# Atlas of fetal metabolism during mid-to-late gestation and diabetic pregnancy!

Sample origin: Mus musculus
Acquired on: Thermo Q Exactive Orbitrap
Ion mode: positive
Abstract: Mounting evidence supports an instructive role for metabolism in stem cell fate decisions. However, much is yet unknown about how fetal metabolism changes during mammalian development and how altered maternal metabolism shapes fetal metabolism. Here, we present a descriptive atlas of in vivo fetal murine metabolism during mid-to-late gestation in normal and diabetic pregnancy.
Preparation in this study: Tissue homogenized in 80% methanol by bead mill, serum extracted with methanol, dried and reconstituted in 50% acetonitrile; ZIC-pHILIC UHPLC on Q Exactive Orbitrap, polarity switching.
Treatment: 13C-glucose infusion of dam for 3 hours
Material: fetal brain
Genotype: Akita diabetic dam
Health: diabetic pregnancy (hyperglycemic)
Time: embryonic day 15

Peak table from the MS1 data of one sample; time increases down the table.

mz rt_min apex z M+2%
130.1250 5.60 1.4e5 - -
130.0710 5.60 1.3e5 - -
130.0899 5.60 1.1e5 - -
300.1902 5.60 9.2e4 - -
351.1743 5.60 6.7e4 - -
130.0924 5.60 5.3e4 - -
266.0735 5.60 4.5e4 - -
319.1121 5.60 4.5e4 - -
130.1072 5.60 3.4e4 - -
352.1693 5.60 2.9e4 - -
384.1775 5.60 2.7e4 - -
233.1487 5.60 2.5e4 - -
104.0822 5.60 2.5e4 - -
448.1901 5.60 2.4e4 - -
267.0574 5.65 2.0e5 1 -
152.0561 5.65 1.5e5 - -
368.2162 5.65 1.0e5 - -
259.1640 5.65 5.9e4 - -
70.0652 5.65 5.4e4 - -
281.1337 5.65 5.2e4 - -
244.0785 5.65 4.4e4 - -
171.0890 5.65 3.9e4 - -
364.1696 5.65 3.7e4 - -
478.1437 5.65 3.5e4 - -
166.1067 5.65 3.0e4 - -
235.0915 5.65 2.9e4 - -
482.1526 5.65 2.4e4 - -
145.0965 5.65 2.3e4 - -
162.0495 5.65 2.2e4 - -
283.0313 5.65 2.0e4 - -
196.0629 5.65 2.0e4 - -
215.1018 5.65 1.7e4 - -
442.2528 5.65 1.6e4 - -
244.1279 5.71 7.9e4 - -
786.1605 5.71 6.5e4 - -
216.1221 5.71 6.2e4 - -
130.0957 5.71 6.0e4 - -
121.0859 5.71 4.4e4 - -
240.1080 5.71 2.5e4 - -
166.0716 5.76 1.5e5 - -
130.0690 5.76 1.3e5 - -
117.0572 5.76 8.7e4 - -
337.1587 5.76 6.1e4 - -
262.1382 5.76 5.7e4 - -
381.1780 5.76 4.8e4 - -
316.1139 5.76 4.4e4 - -
174.0495 5.76 2.9e4 - -
245.1483 5.82 2.1e5 - -
152.0674 5.82 6.1e4 - -
170.0662 5.82 2.7e4 - -
117.0395 5.87 2.0e5 - -
160.0961 5.87 1.7e5 - -
118.0424 5.87 1.4e5 - -
257.0730 5.87 4.8e4 - -
90.0552 5.87 4.5e4 - -
331.1700 5.87 3.8e4 - -
217.1171 5.87 3.7e4 - -
350.1535 5.87 3.0e4 - -
227.1380 5.87 3.0e4 - -
224.0577 5.87 2.9e4 - -
170.0341 5.87 2.1e4 - -
117.1067 5.92 2.2e5 - -
231.1696 5.92 1.1e5 - -
235.1462 5.92 1.0e5 - -
160.0338 5.92 9.7e4 - -
253.1147 5.92 8.4e4 - -
154.0259 5.92 8.4e4 - -
157.0966 5.92 8.4e4 - -
155.0420 5.92 6.0e4 - -
232.1302 5.92 4.2e4 - -
71.0730 5.92 2.3e4 - -
365.2050 5.92 2.0e4 - -
272.0784 5.97 1.8e5 - -
354.2004 5.97 1.7e5 1 -
286.1745 5.97 1.1e5 1 -
147.0434 5.97 8.9e4 - -
498.2784 5.97 8.8e4 - -
211.1044 5.97 6.0e4 - -
73.0756 5.97 4.4e4 - -
152.0702 5.97 3.9e4 - -
182.1071 5.97 3.6e4 - -
182.0537 5.97 3.5e4 - -
196.0796 5.97 3.4e4 - -
236.1497 5.97 3.1e4 - -
445.1629 5.97 3.0e4 - -
190.0491 5.97 2.7e4 - -
70.0591 5.97 2.2e4 - -
198.0881 6.02 1.7e5 - -
309.1460 6.02 1.0e5 - -
387.1408 6.02 1.0e5 - -
254.1224 6.02 9.5e4 - -
219.1329 6.02 7.8e4 - -
372.0819 6.02 7.4e4 - -
297.1432 6.02 6.3e4 - -
123.0438 6.02 4.7e4 - -
174.1481 6.02 4.3e4 - -
225.0860 6.02 4.2e4 - -
428.2047 6.02 3.0e4 - -
229.1537 6.07 1.6e5 - -
158.0918 6.07 1.5e5 - -
226.0440 6.07 7.7e4 - -
330.1671 6.07 7.6e4 - -
116.0908 6.07 7.4e4 - -
371.1109 6.07 7.2e4 - -
182.0767 6.07 4.8e4 - -
204.0623 6.07 4.1e4 - -
237.1952 6.07 3.1e4 - -
188.0344 6.13 1.3e5 - -
116.0927 6.13 8.4e4 - -
369.2112 6.13 6.6e4 - -
136.0210 6.13 6.6e4 - -
176.0910 6.13 3.4e4 - -
158.1534 6.13 3.0e4 - -
139.0173 6.18 6.1e4 - -
122.0954 6.18 4.1e4 - -
284.0973 6.18 3.0e4 - -
160.1060 6.23 6.4e4 - -
364.1152 6.23 4.4e4 - -
329.0034 6.23 3.0e4 - -
203.1383 6.28 1.5e5 - -
213.0626 6.28 1.1e5 - -
163.0584 6.28 7.4e4 - -
102.0913 6.28 6.8e4 - -
247.1279 6.28 5.5e4 - -
123.0401 6.28 5.4e4 - -
146.0716 6.28 4.7e4 - -
154.0438 6.28 4.7e4 - -
393.1673 6.28 4.5e4 - -
166.0968 6.28 4.4e4 - -
90.0915 6.28 4.1e4 - -
91.2858 6.28 3.9e4 - -
386.1937 6.28 3.7e4 - -
179.0631 6.28 3.6e4 - -
207.1583 6.28 3.4e4 - -
146.1645 6.28 3.2e4 - -
160.1539 6.33 2.3e5 - -
160.1397 6.33 2.2e5 - -
160.0802 6.33 1.6e5 - -
161.1298 6.33 9.8e4 - -
362.1191 6.33 6.4e4 - -
160.1173 6.33 6.1e4 - -
101.0710 6.33 4.7e4 - -
112.0756 6.33 4.2e4 - -
160.1031 6.33 3.9e4 - -
165.1128 6.33 3.3e4 - -
162.1639 6.39 1.4e5 - -
596.2141 6.39 1.1e5 1 -
163.1370 6.39 9.8e4 - -
291.0202 6.39 6.5e4 - -
433.3290 6.39 5.7e4 - -
178.1066 6.39 4.7e4 - -
175.1688 6.39 4.7e4 - -
175.1315 6.39 4.7e4 - -
276.1428 6.39 4.2e4 - -
238.0911 6.39 3.6e4 - -
146.0971 6.39 3.0e4 - -
83.0606 6.39 2.9e4 - -
160.1562 6.44 1.9e5 - -
269.0384 6.44 1.9e5 - -
183.0426 6.44 1.2e5 - -
144.1012 6.44 8.3e4 - -
230.0415 6.44 5.6e4 - -
279.1173 6.44 4.4e4 - -
136.0613 6.44 4.2e4 - -
104.0820 6.44 3.9e4 - -
270.1185 6.44 3.8e4 - -
275.1338 6.44 3.0e4 - -
208.1899 6.44 3.0e4 - -
259.0913 6.49 1.7e5 - -
262.1274 6.49 8.4e4 - -
342.2006 6.49 8.0e4 - -
209.0720 6.49 6.6e4 - -
413.0954 6.49 6.1e4 - -
206.0621 6.49 5.3e4 - -
276.1945 6.49 4.9e4 - -
254.0684 6.49 3.7e4 - -
220.0807 6.49 3.4e4 - -
334.1380 6.49 3.0e4 - -
246.1327 6.49 2.8e4 - -
224.1272 6.49 2.3e4 - -
192.0495 6.54 1.5e5 - -
203.0737 6.54 1.2e5 - -
344.0876 6.54 9.7e4 - -
204.0771 6.54 9.3e4 - -
168.0759 6.54 6.8e4 - -
330.1278 6.54 5.2e4 - -
190.0814 6.54 5.0e4 - -
164.0661 6.54 4.7e4 - -
156.1015 6.54 4.5e4 - -
150.0578 6.54 4.0e4 - -
158.0806 6.54 3.4e4 - -
205.0803 6.54 3.4e4 - -
276.1542 6.54 2.7e4 - -
244.1169 6.54 2.3e4 - -
225.0707 6.60 1.1e5 - -
440.2038 6.60 1.1e5 1 -
248.1117 6.60 7.0e4 - -
210.0601 6.60 5.2e4 - -
264.1066 6.60 3.7e4 - -
351.1566 6.60 3.1e4 - -
199.1684 6.60 2.1e4 - -
380.1104 6.60 2.0e4 - -
231.1230 6.60 2.0e4 - -
183.0856 6.65 2.0e5 1 -
261.1369 6.65 2.0e5 - -
212.1041 6.65 1.5e5 - -
350.1004 6.65 7.2e4 - -
200.1122 6.65 6.3e4 - -
515.1859 6.65 5.2e4 - -
485.1752 6.65 5.0e4 - -
423.1807 6.65 4.5e4 - -
229.1287 6.65 4.4e4 - -
277.0882 6.65 4.1e4 - -
360.1383 6.65 3.3e4 - -
493.2033 6.65 3.2e4 - -
463.1927 6.65 3.1e4 - -
416.1540 6.65 2.9e4 - -
291.0656 6.65 2.6e4 - -
100.0757 6.65 2.6e4 - -
192.0648 6.65 2.4e4 - -
310.1190 6.70 2.4e5 - -
256.1201 6.70 2.1e5 - -
212.1265 6.70 2.1e5 - -
285.1272 6.70 2.1e5 1 -
275.0917 6.70 2.1e5 - -
276.0952 6.70 1.7e5 - -
257.1233 6.70 1.5e5 - -
204.0971 6.70 1.4e5 1 -
164.0287 6.70 1.0e5 - -
208.0775 6.70 1.0e5 1 -
278.1020 6.70 9.8e4 - -
307.1087 6.70 9.7e4 - -
287.1339 6.70 8.3e4 - -
320.0726 6.70 8.0e4 - -
189.1057 6.70 7.9e4 - -
260.1334 6.70 7.6e4 - -
290.0623 6.70 7.0e4 - -
279.1054 6.70 6.4e4 - -
237.1060 6.70 4.7e4 - -
244.0475 6.70 4.5e4 - -
210.0843 6.70 4.2e4 - -
326.0929 6.70 3.8e4 - -
293.0721 6.70 3.8e4 - -
308.1123 6.70 3.5e4 - -
207.1072 6.70 3.4e4 - -
345.1669 6.70 3.4e4 - -
372.0817 6.70 3.4e4 - -
296.0824 6.70 2.9e4 - -
220.1000 6.70 2.8e4 - -
574.0919 6.70 2.8e4 - -
209.0678 6.70 2.7e4 - -
186.0958 6.70 2.6e4 - -
224.0519 6.70 2.4e4 - -
309.0406 6.70 2.2e4 - -
286.1052 6.70 2.0e4 - -
310.1115 6.76 2.2e5 1 -
406.1301 6.76 2.2e5 1 -
358.1955 6.76 1.7e5 1 -
212.0127 6.76 1.4e5 - -
332.0935 6.76 1.4e5 - -
176.1274 6.76 1.3e5 - -
314.0831 6.76 1.2e5 - -
503.2060 6.76 1.1e5 1 -
198.0421 6.76 1.1e5 - -
186.1060 6.76 1.1e5 - -
234.0962 6.76 1.0e5 - -
193.0940 6.76 8.7e4 - -
292.1014 6.76 7.0e4 - -
219.0966 6.76 7.0e4 - -
221.0413 6.76 6.0e4 - -
213.0838 6.76 5.7e4 - -
411.1591 6.76 5.4e4 - -
245.1121 6.76 4.5e4 - -
232.0418 6.76 4.4e4 - -
240.1160 6.76 4.2e4 - -
441.1529 6.76 4.2e4 - -
235.0996 6.76 3.9e4 - -
155.0421 6.76 3.5e4 - -
216.0857 6.76 3.5e4 - -
313.1212 6.76 3.5e4 - -
309.1155 6.76 3.4e4 - -
321.0761 6.76 3.2e4 - -
429.1569 6.76 3.1e4 - -
304.1492 6.76 2.9e4 - -
327.1020 6.76 2.5e4 - -
193.1329 6.76 2.4e4 - -
205.1175 6.81 2.1e5 - -
189.0862 6.81 2.0e5 - -
120.0711 6.81 2.0e5 - -
120.0594 6.81 1.9e5 - -
133.0603 6.81 1.6e5 - -
120.0562 6.81 1.6e5 - -
302.1431 6.81 1.4e5 - -
120.0725 6.81 1.3e5 - -
174.0755 6.81 1.2e5 - -
429.1694 6.81 1.2e5 - -
233.0621 6.81 9.5e4 - -
384.1479 6.81 9.1e4 - -
302.1333 6.81 9.1e4 - -
239.1226 6.81 8.6e4 - -
181.0893 6.81 8.3e4 - -
380.1496 6.81 8.1e4 - -
312.1149 6.81 7.0e4 - -
187.1069 6.81 5.6e4 - -
173.0915 6.81 5.5e4 - -
260.1705 6.81 5.5e4 - -
346.1229 6.81 5.4e4 - -
396.1270 6.81 5.3e4 - -
176.0910 6.81 5.1e4 - -
308.1631 6.81 3.8e4 - -
168.0682 6.81 3.8e4 - -
422.1036 6.81 3.7e4 - -
487.2768 6.81 3.4e4 - -
332.0732 6.81 3.3e4 - -
236.1029 6.81 3.1e4 - -
196.0797 6.81 2.9e4 - -
432.2343 6.81 2.8e4 - -
208.0881 6.81 2.7e4 - -
230.0262 6.81 2.7e4 - -
234.0660 6.81 2.7e4 - -
128.0705 6.81 2.3e4 - -
280.2622 6.81 2.2e4 - -
221.1033 6.81 1.8e4 - -
120.0831 6.85 2.4e5 - -
219.0466 6.85 2.3e5 - -
213.0935 6.85 1.3e5 - -
120.0536 6.85 1.1e5 - -
383.0846 6.85 1.1e5 - -
120.0579 6.85 9.5e4 - -
279.0462 6.85 9.3e4 - -
231.0966 6.85 6.9e4 - -
477.2092 6.85 6.3e4 - -
292.1399 6.85 6.2e4 - -
300.1371 6.85 6.0e4 - -
308.0895 6.85 4.6e4 - -
236.0722 6.85 4.4e4 - -
760.5801 6.85 4.2e4 - -
208.0630 6.85 4.1e4 - -
219.0257 6.85 4.0e4 - -
502.2730 6.85 3.2e4 - -
373.2063 6.85 3.2e4 - -
102.0516 6.85 2.6e4 - -
210.0964 6.85 1.9e4 - -
271.1389 6.91 2.4e5 - -
360.1482 6.91 2.3e5 - -
120.0473 6.91 2.0e5 - -
212.1301 6.91 1.9e5 - -
212.0629 6.91 1.7e5 - -
294.1168 6.91 1.4e5 1 -
401.2125 6.91 1.1e5 - -
148.0598 6.91 7.0e4 - -
212.1359 6.91 5.7e4 - -
182.0928 6.91 5.7e4 - -
183.0962 6.91 5.1e4 - -
300.1275 6.91 4.3e4 - -
212.0542 6.91 3.3e4 - -
311.1068 6.91 3.3e4 - -
188.1023 6.96 2.0e5 - -
219.1330 6.96 1.8e5 - -
120.0743 6.96 1.6e5 - -
223.0803 6.96 1.2e5 - -
284.0787 6.96 1.1e5 - -
328.1125 6.96 9.3e4 - -
233.1121 6.96 8.7e4 - -
120.0450 6.96 7.2e4 - -
280.0906 7.01 2.2e5 - -
745.1349 7.01 2.0e5 - -
174.0867 7.01 1.9e5 - -
247.1387 7.01 1.8e5 - -
311.1344 7.01 1.7e5 - -
312.1379 7.01 1.3e5 - -
385.1521 7.01 1.1e5 - -
370.0933 7.01 7.8e4 - -
144.9816 7.01 7.0e4 - -
250.1492 7.01 6.3e4 - -
315.1475 7.06 2.2e5 - -
98.9834 7.06 1.6e5 - -
310.1307 7.06 1.6e5 - -
446.1569 7.06 1.6e5 - -
469.1956 7.06 1.1e5 - -
314.1451 7.06 1.0e5 - -
486.2188 7.06 8.3e4 - -
71.0727 7.06 8.1e4 - -
114.0548 7.06 8.1e4 - -
283.1086 7.11 2.3e5 - -
515.2106 7.11 1.9e5 - -
126.0408 7.11 1.5e5 - -
110.0070 7.11 1.2e5 - -
86.0957 7.11 1.1e5 - -
86.0603 7.11 1.0e5 - -
508.1370 7.16 2.1e5 - -
252.0336 7.16 1.9e5 - -
643.1032 7.16 1.8e5 - -
633.1508 7.16 1.7e5 - -
751.0908 7.16 1.2e5 - -
593.1200 7.21 2.3e5 - -
507.1189 7.26 2.0e5 - -
522.1179 7.31 2.2e5 - -
198.0963 7.31 1.7e5 - -
340.0826 7.31 1.4e5 - -
